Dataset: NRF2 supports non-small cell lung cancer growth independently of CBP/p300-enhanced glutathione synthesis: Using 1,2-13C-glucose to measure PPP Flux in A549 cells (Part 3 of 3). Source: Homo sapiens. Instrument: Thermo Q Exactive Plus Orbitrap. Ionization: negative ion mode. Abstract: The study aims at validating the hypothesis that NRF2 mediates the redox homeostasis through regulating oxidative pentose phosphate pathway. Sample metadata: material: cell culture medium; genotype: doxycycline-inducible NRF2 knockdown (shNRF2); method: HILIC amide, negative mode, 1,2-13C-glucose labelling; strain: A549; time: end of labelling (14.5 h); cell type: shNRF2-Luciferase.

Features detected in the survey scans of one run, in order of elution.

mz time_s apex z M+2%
154.946 276 7.8e5 - -
381.734 277 1.2e5 - -
178.842 277 8.8e4 - -
100.003 277 1.2e5 - -
343.046 277 1.1e5 - -
277.075 278 1.4e5 - -
248.987 278 1.4e5 - -
387.037 278 9.8e4 - -
250.695 278 2.8e5 - -
424.081 278 1.6e5 - -
407.082 278 1.4e5 - -
392.908 278 9.8e4 - -
254.959 278 2.0e5 - -
61.019 278 1.8e5 - -
237.030 278 4.9e5 - -
311.020 278 4.0e5 1 -
209.040 278 8.8e4 - -
384.396 279 1.4e5 - -
295.019 279 1.1e5 - -
155.007 279 9.8e4 - -
216.899 279 7.0e4 - -
376.045 279 9.7e5 1 -
237.364 279 2.0e5 - -
244.036 279 1.1e5 - -
222.366 279 9.6e4 - -
255.079 279 6.9e4 - -
95.980 280 8.6e4 - -
277.576 280 8.0e4 - -
368.058 280 7.9e4 - -
116.923 280 7.8e4 - -
110.035 280 7.7e4 - -
565.605 280 2.9e5 - -
343.059 280 2.6e5 2 -
251.030 280 1.3e5 - -
85.998 280 1.2e5 - -
112.039 280 1.0e5 - -
137.986 280 8.5e4 - -
356.551 280 1.9e5 - -
339.904 280 1.9e5 - -
373.062 280 1.0e5 - -
121.040 280 9.9e4 - -
116.968 280 9.1e4 - -
407.416 280 8.1e4 - -
127.050 280 7.8e4 - -
273.883 280 3.3e5 - -
213.707 280 1.6e5 - -
269.026 280 1.4e5 3 -
351.860 280 8.2e4 - -
376.734 281 7.6e5 3 -
250.361 281 7.0e5 - -
228.370 281 2.8e5 3 -
244.357 281 1.7e5 3 -
244.961 281 8.8e4 - -
237.699 281 8.4e4 - -
116.923 281 7.4e4 - -
321.064 281 1.5e5 - -
576.596 281 9.0e4 - -
346.260 281 8.1e4 - -
123.901 281 8.9e5 - -
376.547 281 3.3e5 - -
372.560 281 2.1e5 - -
269.212 281 9.0e4 - -
370.731 281 8.5e4 - -
141.011 281 8.4e4 - -
377.737 281 8.2e4 - -
255.685 281 7.6e4 - -
116.886 282 9.2e4 - -
174.946 282 4.7e5 - -
125.899 282 3.0e5 - -
61.971 282 2.5e5 - -
566.107 282 1.9e5 - -
60.001 282 1.8e5 - -
384.730 282 8.4e4 - -
141.022 282 1.1e5 - -
176.843 282 8.5e4 - -
290.894 282 7.4e4 - -
171.873 282 1.2e5 - -
137.026 282 9.1e4 - -
116.933 283 4.4e5 - -
134.894 283 2.4e5 - -
384.062 283 2.2e5 - -
143.915 283 1.0e5 - -
60.019 283 2.4e5 - -
196.910 283 1.1e5 - -
566.608 283 9.2e4 - -
169.874 283 8.0e4 - -
184.380 283 1.8e5 - -
103.002 283 1.5e5 - -
189.040 283 1.1e5 - -
362.071 283 7.5e4 - -
416.748 284 9.1e4 - -
82.040 284 7.2e4 - -
78.958 284 5.7e5 - -
62.003 284 2.5e5 - -
505.423 284 7.8e4 - -
249.101 284 1.1e5 - -
155.007 284 1.0e5 - -
116.968 284 9.5e4 - -
155.064 284 8.2e4 - -
61.032 284 7.2e4 - -
